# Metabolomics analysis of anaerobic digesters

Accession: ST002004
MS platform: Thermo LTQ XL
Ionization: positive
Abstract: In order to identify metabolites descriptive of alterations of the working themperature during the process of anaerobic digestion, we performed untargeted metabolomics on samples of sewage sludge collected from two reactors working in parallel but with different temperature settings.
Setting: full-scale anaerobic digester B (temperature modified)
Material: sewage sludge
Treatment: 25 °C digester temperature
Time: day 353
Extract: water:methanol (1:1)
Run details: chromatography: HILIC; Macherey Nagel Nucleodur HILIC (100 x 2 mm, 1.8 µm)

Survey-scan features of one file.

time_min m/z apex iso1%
11.04 448.978 4.1e4 -
11.04 62.981 2.4e4 -
11.04 350.995 2.4e4 -
11.04 530.981 2.2e4 -
11.06 128.953 4.6e4 -
11.06 464.126 1.9e4 -
11.07 326.068 3.2e4 -
11.07 107.966 2.3e4 -
11.07 353.005 2.0e4 -
11.07 328.954 2.0e4 -
11.09 187.007 2.7e4 -
11.09 269.062 1.1e4 -
11.10 308.106 2.2e4 -
11.12 413.085 3.6e4 -
11.12 451.649 2.7e4 -
11.12 187.032 2.1e4 -
11.12 64.018 1.9e4 -
11.12 164.029 1.4e4 -
11.13 187.000 7.5e4 -
11.13 331.081 5.9e4 -
11.14 106.971 1.9e4 -
11.16 187.003 4.3e4 -
11.16 121.974 2.0e4 -
11.16 61.310 1.6e4 -
11.16 114.091 1.4e4 -
11.17 413.084 2.7e4 -
11.17 508.990 2.1e4 -
11.17 128.954 2.1e4 -
11.17 186.972 1.5e4 -
11.19 186.991 1.1e5 -
11.19 463.626 5.5e4 -
11.19 308.088 4.3e4 -
11.19 165.016 1.9e4 -
11.19 286.120 1.6e4 -
11.19 120.101 1.5e4 -
11.19 165.010 1.4e4 -
11.20 226.988 5.5e4 -
11.20 576.086 5.2e4 -
11.20 62.981 3.2e4 -
11.20 490.963 2.0e4 -
11.22 82.945 4.8e4 -
11.22 74.096 3.5e4 -
11.22 484.123 2.8e4 -
11.22 658.091 2.5e4 -
11.22 186.958 2.4e4 -
11.22 524.623 2.3e4 -
11.22 241.102 1.9e4 -
11.22 268.986 1.9e4 -
11.23 452.634 6.3e4 31
11.25 390.099 2.6e5 10
11.25 494.083 1.4e5 -
11.25 262.981 1.1e5 -
11.25 332.074 4.4e4 -
11.25 452.637 4.0e4 -
11.25 471.614 2.3e4 -
11.25 507.328 1.8e4 -
11.25 268.103 1.6e4 -
11.25 565.625 1.4e4 -
11.26 594.204 5.0e4 -
11.26 483.622 3.6e4 -
11.26 375.250 2.4e4 -
11.26 330.061 2.4e4 -
11.26 173.787 1.9e4 -
11.26 198.185 1.8e4 -
11.26 99.360 1.2e4 -
11.29 344.984 9.6e4 -
11.30 412.081 2.8e5 -
11.30 80.948 1.3e5 -
11.30 414.077 2.2e4 -
11.32 170.128 1.4e4 -
11.33 443.629 2.8e4 -
11.33 64.018 2.2e4 -
11.33 464.126 2.1e4 -
11.35 453.082 3.3e4 47
11.36 60.044 3.7e5 -
11.36 82.945 3.5e4 -
11.36 204.967 3.4e4 -
11.36 105.110 3.1e4 -
11.36 451.152 2.6e4 -
11.36 164.947 2.3e4 -
11.36 367.979 1.5e4 -
11.36 169.064 1.4e4 -
11.36 288.116 1.3e4 -
11.36 299.044 1.2e4 -
11.38 194.673 1.2e4 -
11.41 450.649 7.3e4 48
11.41 308.088 4.8e4 -
11.41 615.184 3.9e4 -
11.41 268.992 3.8e4 -
11.41 453.135 3.4e4 -
11.41 106.971 3.0e4 -
11.41 320.094 2.5e4 -
11.42 287.117 1.4e5 -
11.42 331.081 6.5e4 -
11.44 458.635 2.4e4 -
11.44 269.006 2.2e4 -
11.44 262.091 1.4e4 -
11.45 406.072 5.5e4 -
11.45 371.079 2.3e4 -
11.45 201.026 1.6e4 -
11.45 586.181 1.4e4 -
11.46 81.988 5.3e4 -
11.46 539.256 1.7e4 -
11.48 309.099 3.0e5 -
11.48 268.993 2.9e4 -
11.48 286.970 2.7e4 -
11.48 104.976 2.1e4 -
11.48 164.113 1.8e4 -
11.48 308.079 1.6e4 -
11.48 460.622 1.5e4 -
11.48 194.677 1.3e4 -
11.49 325.073 7.1e4 -
11.49 260.928 3.0e4 -
11.49 510.057 2.3e4 -
11.49 199.038 1.4e4 -
11.51 593.201 2.2e5 -
11.51 366.975 1.0e5 -
11.51 463.626 4.9e4 -
11.51 268.097 3.9e4 -
11.51 597.173 3.2e4 -
11.51 391.102 3.2e4 -
11.51 331.074 1.5e4 -
11.51 471.612 1.4e4 -
11.51 371.580 1.3e4 -
11.52 308.103 4.8e4 -
11.52 104.108 1.9e4 -
11.52 164.107 1.7e4 -
11.52 218.033 1.4e4 -
11.54 156.042 1.8e4 -
11.55 326.067 8.0e4 -
11.55 451.616 2.3e4 -
11.55 121.974 1.7e4 -
11.57 326.067 7.2e4 25
11.57 311.095 3.0e4 -
11.57 226.988 2.8e4 -
11.57 121.969 1.8e4 -
11.57 388.037 1.8e4 -
11.57 324.063 1.5e4 -
11.58 325.073 8.6e4 -
11.58 148.060 2.6e4 -
11.58 382.949 2.1e4 -
11.58 392.096 1.4e4 -
11.60 463.628 2.6e4 -
11.60 187.069 1.1e4 -
11.61 346.051 8.3e4 -
11.61 609.175 5.8e4 -
11.61 594.205 4.4e4 -
11.61 285.975 3.0e4 -
11.61 242.962 1.4e4 -
11.63 300.946 4.7e4 -
11.63 428.055 3.8e4 -
11.64 122.964 7.3e4 -
11.64 310.099 3.2e4 -
11.64 479.277 1.5e4 -
11.65 180.987 4.6e4 -
11.65 348.048 9.4e3 -
11.65 341.024 9.0e3 -
11.67 286.120 2.9e4 -
11.67 277.061 1.8e4 -
11.67 269.101 1.3e4 -
11.67 78.955 9.0e3 -
11.68 288.117 3.1e4 -
11.68 368.051 1.5e4 -
11.68 391.284 1.4e4 -
11.68 178.924 1.2e4 -
11.70 82.026 4.6e4 -
11.70 166.016 1.7e4 -
11.73 268.098 2.8e4 -
11.73 308.079 1.3e4 -
11.74 324.075 2.0e4 -
11.74 594.200 1.7e4 -
11.74 392.095 1.3e4 -
11.74 286.254 7.1e3 -
11.76 288.117 2.0e4 -
11.76 144.927 1.4e4 -
11.76 77.071 1.0e4 -
11.77 243.287 1.1e4 -
11.79 239.043 3.6e4 -
11.79 233.035 3.0e4 -
11.79 220.941 1.5e4 -
11.79 164.106 1.5e4 -
11.79 321.047 1.2e4 -
11.79 107.966 1.0e4 -
11.80 165.109 4.9e4 -
11.80 212.106 3.2e4 -
11.80 255.017 1.8e4 -
11.80 615.184 1.1e4 -
11.80 65.012 1.0e4 -
11.80 240.109 9.0e3 -
11.82 218.943 8.3e4 -
11.82 96.921 5.0e4 -
11.82 382.028 1.4e4 -
11.83 195.079 2.4e5 -
11.83 217.061 1.0e5 -
11.83 104.994 8.2e4 -
11.83 104.996 4.7e4 -
11.83 308.089 3.9e4 -
11.83 104.996 3.7e4 -
11.83 120.964 3.3e4 -
11.83 186.992 2.8e4 -
11.83 164.107 2.1e4 -
11.83 308.080 2.1e4 -
11.83 286.102 2.0e4 -
11.83 286.099 1.8e4 -
11.83 286.126 1.7e4 -
11.83 98.919 1.7e4 -
11.83 308.111 1.6e4 -
11.83 324.063 1.6e4 -
11.83 120.962 1.5e4 -
11.85 123.091 4.6e4 -
11.86 80.993 1.9e4 -
11.89 266.157 1.1e4 -
11.90 82.026 4.4e4 -
11.90 360.958 2.9e4 -
11.90 452.634 1.9e4 -
11.90 106.971 1.3e4 -
11.90 114.091 1.2e4 -
11.90 362.025 1.2e4 -
11.90 197.075 1.2e4 -
11.90 146.093 1.2e4 -
11.90 196.083 1.1e4 -
11.90 388.037 7.6e3 -
11.92 287.117 2.7e5 7
11.92 214.083 1.2e4 -
11.93 268.096 3.2e4 -
11.93 104.976 1.5e4 -
11.95 104.994 6.5e4 -
11.95 96.921 3.9e4 -
11.95 366.054 3.4e4 -
11.95 187.000 1.3e4 -
11.95 226.988 1.1e4 -
11.96 286.108 3.6e4 -
11.96 101.071 2.1e4 -
11.96 269.101 1.1e4 -
11.96 114.091 1.1e4 -
11.98 289.113 1.8e4 -
11.98 82.945 1.7e4 -
11.98 105.007 1.2e4 -
11.98 124.087 1.0e4 -
12.01 82.026 2.5e4 -
12.02 78.955 1.2e4 -
12.04 347.031 1.1e4 -
12.05 138.938 3.0e4 -
12.05 222.152 1.6e4 -
12.05 391.284 1.4e4 -
12.05 277.061 1.1e4 -
12.05 260.044 8.8e3 -
12.07 326.067 5.9e4 17
12.07 82.945 1.5e4 -
12.07 345.170 1.5e4 -
12.07 308.084 1.1e4 -
12.07 348.048 1.0e4 -
12.08 136.940 3.1e5 -
12.08 121.974 1.3e4 -
12.10 214.084 1.6e4 -
12.10 324.079 1.2e4 -
12.10 217.104 1.0e4 -
12.11 286.106 4.3e4 -
12.11 308.088 3.9e4 -
12.11 268.103 2.8e4 -
12.11 324.076 2.2e4 -
12.11 164.920 9.4e3 -
12.13 326.067 7.7e4 -
12.13 180.987 4.8e4 -
12.13 286.101 1.6e4 -
12.13 368.051 1.4e4 -
12.13 150.094 1.1e4 -
12.13 414.321 8.6e3 -
12.14 165.109 5.9e4 -
12.14 451.647 2.6e4 -
12.14 288.120 1.4e4 -
12.14 140.068 1.3e4 -
12.16 104.107 5.7e4 -
12.16 178.924 1.2e4 -
12.16 523.301 1.2e4 -
12.17 471.353 1.3e4 -
12.17 156.041 8.8e3 -
12.17 193.141 8.4e3 -
12.18 594.204 5.2e4 -
12.18 610.177 1.5e4 -
12.18 279.159 1.4e4 -
12.18 146.093 1.4e4 -
12.18 106.971 1.3e4 -
12.18 286.254 9.7e3 -
12.20 77.071 1.2e4 -
12.20 122.945 9.8e3 -
12.21 325.073 9.6e4 -
12.21 96.921 4.0e4 -
12.21 451.149 2.9e4 47
12.21 595.196 2.8e4 28
12.21 144.927 1.1e4 -
12.23 308.088 3.7e4 -
12.23 288.117 2.5e4 -
12.23 80.993 1.5e4 -
12.24 164.104 1.2e4 -
12.24 151.096 1.1e4 -
12.26 170.128 3.4e4 -
12.26 82.026 2.8e4 -
12.26 346.163 2.1e4 -
12.26 308.079 1.0e4 -
12.26 124.094 9.7e3 -
12.27 288.110 1.8e5 -
12.27 451.152 3.7e4 -
12.27 112.895 2.0e4 -
12.27 78.955 1.5e4 -
12.27 98.918 1.4e4 -
12.27 164.116 1.0e4 -
12.27 240.015 9.3e3 -
12.29 165.109 6.9e4 -
12.29 80.948 4.3e4 -
12.29 384.025 1.2e4 -
12.30 308.106 1.5e4 -
12.32 345.170 3.3e4 -
12.32 459.635 1.7e4 -
12.32 286.099 1.6e4 -
12.32 611.171 1.6e4 -
12.32 327.069 9.0e3 -
12.33 450.648 7.4e4 -
12.33 256.973 1.0e4 -
12.33 269.100 1.0e4 -
12.35 593.703 1.7e4 -
12.35 347.032 8.0e3 -
12.36 305.157 7.6e3 -
12.38 386.073 2.7e4 -
12.38 382.028 2.5e4 -
12.38 697.523 2.4e4 -
12.38 288.118 2.3e4 -
12.38 601.690 1.4e4 -
12.39 368.051 1.2e4 -
12.39 246.206 1.2e4 -
12.39 121.974 8.1e3 -
12.42 124.086 1.2e4 -
12.42 260.044 1.1e4 -
12.42 420.279 9.2e3 -
12.44 195.079 9.0e3 -
12.45 601.188 2.1e4 -
12.45 370.295 1.0e4 -
12.45 332.074 7.6e3 -
12.45 341.023 7.6e3 -
12.46 287.117 3.3e5 -
12.46 344.167 3.2e5 -
12.46 308.103 4.2e4 -
12.46 199.180 1.1e4 -
12.46 61.048 1.0e4 -
12.46 166.113 9.2e3 -
12.46 464.306 9.1e3 -
12.48 104.107 2.4e4 -
12.49 594.204 3.0e4 -
12.49 324.061 1.6e4 -
12.49 362.025 8.7e3 -
12.51 345.170 3.4e4 -
12.51 207.159 8.9e3 -
12.52 458.635 3.9e4 58
12.52 142.947 3.5e4 -
12.52 199.039 2.9e4 -
12.52 112.895 2.0e4 -
12.52 523.302 1.3e4 -
12.52 308.108 9.7e3 -
12.54 243.287 9.7e3 -
12.55 286.107 4.4e4 -
12.55 451.652 1.5e4 55
12.55 270.094 9.5e3 -
12.55 294.929 7.9e3 -
12.57 59.062 7.2e3 -
12.58 180.903 1.1e4 -
12.60 268.099 2.6e4 -
12.60 414.321 1.9e4 -
12.60 77.071 1.7e4 -
12.60 610.178 1.6e4 -
12.60 473.338 1.5e4 -
12.60 214.083 1.3e4 -
12.60 174.895 1.2e4 -
12.61 165.109 9.8e4 -
12.61 449.216 3.5e4 -
12.61 158.921 2.8e4 -
12.61 131.162 1.7e4 -
12.61 164.103 1.4e4 -
12.63 81.987 6.3e4 -
12.63 324.076 1.6e4 -
12.63 286.128 1.5e4 -
12.64 325.073 9.6e4 -
12.64 170.128 3.3e4 -
12.64 268.102 3.3e4 -
12.64 118.086 2.0e4 -
12.64 288.202 1.2e4 -
12.66 326.067 7.0e4 -
12.66 451.151 2.1e4 -
12.66 286.129 1.9e4 -
12.66 151.096 1.2e4 -
12.70 104.993 1.7e4 -
12.70 214.084 1.3e4 -
12.70 164.140 9.8e3 -
12.72 288.117 3.2e4 -
12.72 193.145 8.7e3 -
12.75 98.918 1.1e4 -
12.75 384.025 7.5e3 -
12.76 212.086 3.3e4 -
12.76 402.046 1.5e4 -
12.76 368.051 9.7e3 -
12.76 166.114 8.2e3 -
